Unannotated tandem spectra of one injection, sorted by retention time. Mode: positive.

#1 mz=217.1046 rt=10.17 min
[
202.1589: 202
217.1041: 999
]

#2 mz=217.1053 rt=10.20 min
[
135.9718: 65
151.9396: 71
153.9784: 104
192.1205: 143
209.0694: 71
210.9198: 42
217.1047: 999
]

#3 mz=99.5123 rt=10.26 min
[
87.0041: 327
88.0043: 91
96.0093: 384
97.0088: 999
98.0070: 284
]

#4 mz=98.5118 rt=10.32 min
[
86.0077: 131
87.0039: 420
87.9968: 86
88.0224: 67
88.9145: 90
95.0128: 77
96.0093: 999
97.0103: 204
]

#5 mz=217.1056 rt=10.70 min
[
83.0854: 111
92.9006: 95
114.9708: 92
120.0831: 172
131.9734: 133
136.9571: 168
149.9591: 88
151.9365: 164
153.9120: 107
153.9536: 114
165.9597: 145
175.9719: 328
193.9149: 114
194.9438: 244
195.9068: 92
217.1049: 999
]

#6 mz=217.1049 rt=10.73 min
[
90.9474: 126
113.0976: 36
113.9616: 90
129.9799: 77
143.0566: 70
144.9602: 51
146.9639: 232
159.1147: 41
163.9074: 77
165.0077: 82
165.9623: 108
170.9154: 75
175.9834: 88
177.9717: 85
180.0803: 75
184.9562: 82
186.1224: 121
192.9610: 100
193.9464: 77
194.9747: 80
198.1859: 80
199.0905: 57
210.0965: 85
217.1048: 999
]

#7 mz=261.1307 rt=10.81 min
[
82.0427: 179
105.9365: 196
117.0079: 174
145.9004: 128
170.9393: 145
174.9672: 89
207.8631: 77
207.8921: 68
231.9040: 89
233.9143: 196
236.8719: 111
236.9489: 55
238.9467: 145
257.9843: 123
261.1313: 999
]

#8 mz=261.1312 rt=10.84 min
[
83.0441: 85
133.0200: 151
165.9214: 74
219.9346: 85
236.8691: 112
237.9088: 306
239.8122: 66
261.1327: 999
]

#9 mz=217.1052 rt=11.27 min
[
110.0540: 50
113.9631: 50
131.9730: 65
133.9290: 63
151.9424: 88
166.9410: 32
174.9554: 47
176.9698: 63
194.9409: 85
217.1038: 999
]

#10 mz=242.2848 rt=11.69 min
[
103.0770: 81
141.1274: 86
175.0745: 62
183.1385: 76
205.1507: 69
226.8949: 79
242.2862: 999
]

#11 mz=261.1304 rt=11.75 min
[
119.0842: 100
149.0162: 115
156.1467: 71
177.1711: 153
193.0993: 71
226.8888: 53
233.9181: 115
259.1110: 112
261.1333: 999
]

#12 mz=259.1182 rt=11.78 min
[
112.0483: 902
115.0451: 999
150.1272: 804
152.1509: 487
200.2020: 853
230.2454: 511
257.1865: 707
257.2383: 366
]

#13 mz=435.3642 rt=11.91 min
[
87.0407: 41
95.0847: 31
98.9839: 999
99.9932: 20
101.0692: 45
114.0335: 38
116.9951: 116
133.0624: 53
140.0141: 23
148.1124: 43
160.1084: 43
162.1288: 63
172.1147: 58
179.1524: 59
213.1378: 39
302.0782: 31
321.1407: 28
339.2826: 34
368.7684: 25
397.3591: 28
422.3770: 36
432.3550: 28
433.3501: 38
]

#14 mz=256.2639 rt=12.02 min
[
81.0659: 90
85.0625: 48
117.0920: 104
123.0780: 121
147.1146: 107
163.1462: 111
177.0982: 145
240.1463: 90
256.2605: 999
]

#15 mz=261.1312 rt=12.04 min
[
142.8619: 999
238.8884: 829
259.1172: 404
]

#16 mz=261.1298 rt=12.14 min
[
215.4885: 142
259.1161: 100
261.1308: 999
]

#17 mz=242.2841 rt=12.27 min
[
87.0013: 190
184.8836: 176
186.9413: 79
242.2865: 999
]

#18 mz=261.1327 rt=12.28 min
[
133.9836: 168
154.8140: 154
217.0920: 80
219.1524: 102
259.1099: 77
261.1292: 999
]

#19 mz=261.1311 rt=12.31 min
[
125.0788: 121
172.1404: 140
184.8862: 145
185.1938: 177
202.0416: 51
241.2375: 103
251.1443: 126
259.1156: 117
261.1291: 999
]

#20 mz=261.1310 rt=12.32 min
[
90.9794: 91
178.1359: 96
245.0971: 76
259.1172: 165
261.1298: 999
]

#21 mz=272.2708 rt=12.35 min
[
86.0953: 150
112.1122: 129
127.1111: 228
138.1010: 126
183.1776: 133
184.1785: 190
185.1661: 99
195.1371: 88
201.2083: 146
255.2351: 238
257.2502: 85
261.2264: 68
270.7060: 122
272.2705: 999
]

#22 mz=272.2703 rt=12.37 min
[
127.1059: 136
184.1683: 411
191.0470: 25
201.1551: 46
201.1923: 156
205.9876: 92
209.9262: 77
215.1465: 81
215.2410: 56
224.1645: 73
235.1739: 83
253.2043: 63
255.2428: 311
261.7047: 223
270.2171: 83
270.7064: 60
272.2686: 999
]

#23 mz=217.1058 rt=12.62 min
[
110.9065: 126
148.9788: 50
184.1280: 147
204.9945: 113
212.9756: 122
217.1053: 999
]

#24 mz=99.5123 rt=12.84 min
[
78.0007: 87
87.0049: 210
88.0075: 270
89.0018: 32
90.9467: 48
96.0099: 999
97.0094: 410
98.0055: 55
]

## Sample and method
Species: Homo sapiens
Mass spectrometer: maXis
Material: feces (swab extract)
Extract: 90% ethanol-water
Study: AMG Veg 500 09222016
Keywords: fecal, American Gut, plant eaters
Repository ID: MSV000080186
